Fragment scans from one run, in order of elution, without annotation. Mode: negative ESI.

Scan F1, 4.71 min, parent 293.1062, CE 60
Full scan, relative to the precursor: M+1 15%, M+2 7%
79.956 89, 96.959 1000, 228.156 65, 278.283 58

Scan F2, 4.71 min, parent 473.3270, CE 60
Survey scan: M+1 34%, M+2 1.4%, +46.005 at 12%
61.987 1000, 76.977 596, 79.956 827, 80.964 693, 83.049 552, 96.959 953, 106.063 683, 198.857 574, 377.701 622

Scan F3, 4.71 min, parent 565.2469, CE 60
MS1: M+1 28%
52.967 50, 61.987 127, 79.956 1000, 80.964 69, 83.049 204, 95.951 443, 96.959 499

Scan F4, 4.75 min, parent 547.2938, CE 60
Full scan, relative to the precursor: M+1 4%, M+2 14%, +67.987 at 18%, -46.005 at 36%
61.987 94, 79.956 75, 96.959 1000, 125.112 46, 146.900 43, 291.112 54, 321.933 52, 330.201 51, 421.699 59, 435.312 56, 515.498 50

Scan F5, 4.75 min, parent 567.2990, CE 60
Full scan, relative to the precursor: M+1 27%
61.987 248, 79.956 912, 80.963 49, 83.049 51, 95.951 168, 96.959 1000, 258.145 35

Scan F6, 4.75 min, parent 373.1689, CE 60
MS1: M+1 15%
78.037 60, 79.956 350, 80.964 1000, 131.983 59, 344.953 66

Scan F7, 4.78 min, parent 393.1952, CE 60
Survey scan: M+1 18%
61.987 43, 68.995 37, 79.956 638, 80.964 1000, 93.121 38, 96.958 49, 211.269 49, 223.953 42

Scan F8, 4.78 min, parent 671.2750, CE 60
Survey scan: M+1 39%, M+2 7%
59.012 34, 79.956 108, 80.964 1000, 246.873 30, 426.031 35, 451.986 32, 519.076 37, 527.517 45, 604.012 31

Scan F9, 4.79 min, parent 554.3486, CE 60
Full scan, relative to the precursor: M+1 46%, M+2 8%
61.987 366, 79.956 318, 95.951 104, 96.959 1000, 98.954 68, 107.049 87, 119.049 104, 143.154 66, 237.180 66, 480.829 74, 548.801 75

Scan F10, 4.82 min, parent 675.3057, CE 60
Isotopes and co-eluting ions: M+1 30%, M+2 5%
59.012 971, 153.075 864, 172.843 934, 211.148 900, 211.857 873, 229.887 878, 246.968 868, 275.181 902, 530.516 1000, 536.631 966

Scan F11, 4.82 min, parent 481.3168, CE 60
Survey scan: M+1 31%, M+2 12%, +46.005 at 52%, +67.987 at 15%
61.925 73, 61.987 1000, 79.956 113, 96.959 98, 259.804 86, 409.418 99, 444.854 100

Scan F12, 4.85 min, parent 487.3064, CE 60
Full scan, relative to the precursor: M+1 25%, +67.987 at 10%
61.987 261, 69.976 131, 96.958 1000, 315.833 159, 425.311 191

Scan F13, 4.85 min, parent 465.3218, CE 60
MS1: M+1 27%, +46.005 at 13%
50.911 501, 57.033 654, 61.986 798, 78.052 566, 79.956 1000, 96.959 872, 124.106 552, 158.108 590, 169.857 738, 280.810 576, 332.903 654

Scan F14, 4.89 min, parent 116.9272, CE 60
99.924 1000, 100.925 99, 116.927 164

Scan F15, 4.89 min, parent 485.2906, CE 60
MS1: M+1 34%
61.987 1000, 79.956 220, 83.049 188, 96.959 335, 153.048 171, 181.998 172, 250.062 196, 444.431 176

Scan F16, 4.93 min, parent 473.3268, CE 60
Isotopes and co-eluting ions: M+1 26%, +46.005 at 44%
61.987 842, 79.956 749, 80.964 508, 82.939 479, 96.958 1000, 436.907 544

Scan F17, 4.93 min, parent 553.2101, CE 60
61.987 390, 79.956 244, 80.964 35, 95.951 156, 96.959 1000, 257.800 33, 306.351 32, 407.278 39, 531.299 39

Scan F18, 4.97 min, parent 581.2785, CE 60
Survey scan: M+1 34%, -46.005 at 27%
61.987 597, 79.956 778, 96.959 1000, 169.798 65, 179.950 59, 199.938 69, 213.197 61, 219.849 62, 234.793 75, 278.960 64, 330.360 61, 464.067 66, 508.611 70, 574.934 64

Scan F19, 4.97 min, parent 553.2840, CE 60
61.987 235, 79.956 292, 95.951 189, 96.959 1000, 167.910 31, 259.707 40, 281.966 37, 407.279 45, 455.820 33

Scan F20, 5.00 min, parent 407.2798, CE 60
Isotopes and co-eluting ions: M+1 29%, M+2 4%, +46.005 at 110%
69.033 306, 73.963 181, 79.956 212, 80.964 1000, 87.083 203, 136.937 208, 164.964 192, 278.141 254, 407.279 872

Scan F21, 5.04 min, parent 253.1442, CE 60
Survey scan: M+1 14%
58.330 902, 68.626 940, 77.666 876, 79.956 838, 92.343 1000, 127.590 917, 163.075 905

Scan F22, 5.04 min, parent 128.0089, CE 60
59.997 1000, 62.557 924, 64.405 814, 99.182 846, 103.178 938

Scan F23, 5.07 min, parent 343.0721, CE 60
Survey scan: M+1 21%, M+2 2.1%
160.129 162, 235.246 181, 254.085 1000, 273.104 215

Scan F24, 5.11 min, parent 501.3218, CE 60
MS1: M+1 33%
61.987 1000, 96.959 691, 127.034 569, 473.996 594, 501.325 534

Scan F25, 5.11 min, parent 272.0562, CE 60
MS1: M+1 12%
69.033 244, 91.017 105, 92.049 1000, 97.028 62, 108.020 913, 115.097 62, 199.994 65, 236.065 63

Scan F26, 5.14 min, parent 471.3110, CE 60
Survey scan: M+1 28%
60.991 69, 61.987 111, 79.956 78, 89.081 60, 96.959 1000, 97.123 54, 204.815 57, 240.000 60, 256.858 60, 471.311 117

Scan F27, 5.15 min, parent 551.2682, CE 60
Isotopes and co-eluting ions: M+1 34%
61.987 278, 79.956 1000, 80.963 62, 83.049 82, 95.951 271, 96.959 604, 119.940 54, 182.037 56, 202.786 57, 271.887 77, 292.797 62, 386.075 62, 521.058 59

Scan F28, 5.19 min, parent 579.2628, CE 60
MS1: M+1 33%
57.920 59, 63.958 56, 79.956 1000, 83.049 98, 95.951 415, 96.958 507, 128.904 72, 163.006 94, 263.196 74, 268.770 78, 449.433 70, 534.207 72

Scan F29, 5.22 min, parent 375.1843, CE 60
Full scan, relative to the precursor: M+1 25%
63.961 114, 65.010 50, 74.016 54, 79.956 1000, 80.062 47, 80.964 415, 88.015 61, 196.044 60, 280.262 57

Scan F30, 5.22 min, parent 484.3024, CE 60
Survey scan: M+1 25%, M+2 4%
61.987 1000

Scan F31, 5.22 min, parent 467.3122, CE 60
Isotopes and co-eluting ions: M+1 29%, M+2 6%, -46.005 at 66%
57.033 592, 58.028 1000, 96.958 214, 143.830 138, 170.056 157, 266.912 149

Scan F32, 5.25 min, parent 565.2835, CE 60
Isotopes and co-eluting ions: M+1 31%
61.987 329, 79.956 904, 96.959 1000, 195.095 190, 521.060 214

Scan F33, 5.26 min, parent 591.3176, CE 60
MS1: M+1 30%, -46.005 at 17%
79.103 784, 214.923 771, 295.770 1000, 317.366 941, 518.557 933, 584.815 882

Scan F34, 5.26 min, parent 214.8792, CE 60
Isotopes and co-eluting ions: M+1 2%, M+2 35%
61.987 572, 122.893 1000, 144.008 75

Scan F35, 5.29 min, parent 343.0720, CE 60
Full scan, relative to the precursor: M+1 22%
58.762 232, 69.246 187, 69.457 194, 92.341 1000, 92.346 204, 102.597 203, 103.769 184, 105.278 182, 105.419 177, 180.602 241, 190.695 196, 286.687 235, 341.355 245

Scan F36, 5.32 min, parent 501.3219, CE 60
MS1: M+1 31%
59.915 141, 61.987 1000, 72.998 167, 477.136 181, 501.321 666

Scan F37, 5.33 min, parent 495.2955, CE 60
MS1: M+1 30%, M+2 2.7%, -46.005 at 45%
61.987 199, 65.941 137, 78.957 1000, 79.956 273, 96.959 230, 232.234 164, 236.959 161

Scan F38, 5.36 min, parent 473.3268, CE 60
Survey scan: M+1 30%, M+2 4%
52.005 208, 144.061 271, 200.804 247, 237.903 261, 446.467 289, 473.326 1000

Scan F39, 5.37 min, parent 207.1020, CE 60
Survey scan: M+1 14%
61.987 1000, 81.033 206, 149.059 532, 177.054 208, 177.091 129

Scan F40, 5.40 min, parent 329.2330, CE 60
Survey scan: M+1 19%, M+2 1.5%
59.878 357, 92.341 1000, 161.876 462

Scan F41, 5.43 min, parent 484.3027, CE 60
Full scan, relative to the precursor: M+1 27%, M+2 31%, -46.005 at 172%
61.987 1000, 92.344 136, 191.063 34, 320.629 33

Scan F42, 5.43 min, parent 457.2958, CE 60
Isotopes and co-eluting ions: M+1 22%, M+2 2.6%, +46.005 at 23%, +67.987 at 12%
56.789 153, 61.987 420, 73.028 351, 76.761 186, 80.498 198, 81.822 203, 92.341 1000, 137.346 194, 146.246 214, 147.550 205, 162.404 188, 208.728 220, 304.562 225, 413.686 219

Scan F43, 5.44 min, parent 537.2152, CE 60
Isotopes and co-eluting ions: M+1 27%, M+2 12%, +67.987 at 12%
54.916 90, 55.977 96, 61.987 210, 69.080 117, 79.956 803, 96.958 1000, 111.080 107, 176.906 116, 362.205 161, 521.061 157

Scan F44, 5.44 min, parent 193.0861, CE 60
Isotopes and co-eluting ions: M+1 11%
61.987 494, 79.016 147, 85.928 130, 101.924 1000, 177.054 590, 193.086 170

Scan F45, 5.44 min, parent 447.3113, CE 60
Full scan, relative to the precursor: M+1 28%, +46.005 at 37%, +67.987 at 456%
52.901 675, 309.993 969, 310.863 1000, 398.894 831

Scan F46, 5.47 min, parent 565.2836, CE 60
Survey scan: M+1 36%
61.987 282, 79.956 1000, 96.958 959, 339.045 136, 391.371 144, 408.854 134

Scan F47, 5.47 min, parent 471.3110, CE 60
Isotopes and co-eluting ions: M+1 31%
53.942 115, 61.987 1000, 79.956 202, 96.959 693, 154.931 145, 206.184 159, 234.283 176, 459.957 177

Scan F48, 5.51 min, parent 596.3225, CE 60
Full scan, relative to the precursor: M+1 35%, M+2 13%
50.026 90, 77.023 117, 87.916 105, 113.116 106, 115.975 116, 131.036 219, 132.044 655, 147.031 105, 160.039 1000, 162.055 168, 188.034 153, 262.070 125, 321.249 123, 336.801 118, 408.194 148, 593.941 133

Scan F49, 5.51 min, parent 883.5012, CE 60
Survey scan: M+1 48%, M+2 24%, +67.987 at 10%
71.073 820, 133.032 796, 160.158 831, 164.210 1000, 179.128 995, 414.813 937, 822.446 979, 867.045 972

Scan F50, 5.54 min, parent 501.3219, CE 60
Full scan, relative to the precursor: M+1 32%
61.987 1000, 66.894 126, 79.870 130, 94.875 123, 115.885 109, 155.036 122, 248.130 120, 295.808 127, 326.672 106, 501.317 141

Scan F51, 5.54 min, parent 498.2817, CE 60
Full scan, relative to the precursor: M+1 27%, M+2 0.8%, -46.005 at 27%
61.987 1000, 92.341 39

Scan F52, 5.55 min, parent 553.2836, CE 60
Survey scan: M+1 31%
61.987 240, 79.956 192, 95.951 127, 96.959 1000

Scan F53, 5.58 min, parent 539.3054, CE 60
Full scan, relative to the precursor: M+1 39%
61.987 136, 79.956 266, 83.049 34, 95.951 47, 96.959 1000, 250.068 34

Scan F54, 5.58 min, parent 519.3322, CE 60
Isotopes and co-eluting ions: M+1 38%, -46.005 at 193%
52.026 543, 54.005 574, 59.974 459, 61.987 1000, 65.893 579, 127.869 583, 414.973 665, 427.132 686

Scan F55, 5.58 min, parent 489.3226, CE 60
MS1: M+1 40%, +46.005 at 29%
68.742 161, 70.413 163, 72.079 225, 79.495 181, 85.003 158, 92.341 1000, 109.329 187, 114.004 206, 131.635 170

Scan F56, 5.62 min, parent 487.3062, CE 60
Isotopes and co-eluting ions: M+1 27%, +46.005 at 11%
50.901 72, 61.987 124, 68.033 76, 69.033 120, 79.956 128, 96.959 1000, 143.963 96

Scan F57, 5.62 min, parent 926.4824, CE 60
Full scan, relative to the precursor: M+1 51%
66.183 141, 81.240 136, 92.343 1000, 328.342 152, 568.763 173

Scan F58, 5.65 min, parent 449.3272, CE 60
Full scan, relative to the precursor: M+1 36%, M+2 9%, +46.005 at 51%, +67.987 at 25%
58.025 624, 79.956 799, 80.983 670, 96.958 1000, 114.984 631, 405.496 738

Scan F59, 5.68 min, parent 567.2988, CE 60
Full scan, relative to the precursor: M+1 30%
61.987 82, 79.956 307, 80.964 75, 95.950 54, 96.959 1000, 111.881 35, 139.125 36, 272.018 37, 334.288 36, 470.363 39

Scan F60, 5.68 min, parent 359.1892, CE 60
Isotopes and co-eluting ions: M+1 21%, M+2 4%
79.956 1000

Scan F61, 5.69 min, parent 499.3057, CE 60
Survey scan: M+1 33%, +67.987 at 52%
61.987 1000, 79.956 89, 96.959 104, 107.915 44

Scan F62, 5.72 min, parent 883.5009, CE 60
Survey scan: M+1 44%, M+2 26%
76.065 456, 103.919 771, 155.145 464, 166.969 574, 192.213 543, 429.258 576, 445.202 1000, 615.013 594, 648.849 632, 708.394 563, 717.435 674

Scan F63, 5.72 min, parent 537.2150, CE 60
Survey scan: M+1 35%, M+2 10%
61.987 131, 79.956 296, 95.951 145, 96.959 1000, 391.284 102, 445.208 61

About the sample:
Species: Rattus norvegicus
Mass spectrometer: Thermo Q Exactive Orbitrap
Dose: 0.315 g/kg body weight
Time: 2 weeks
Material: feces
Health: CCl4-induced liver fibrosis
Treatment: Rhododendron molle extract
This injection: concentration: 0.315g/kg (body weight)
Data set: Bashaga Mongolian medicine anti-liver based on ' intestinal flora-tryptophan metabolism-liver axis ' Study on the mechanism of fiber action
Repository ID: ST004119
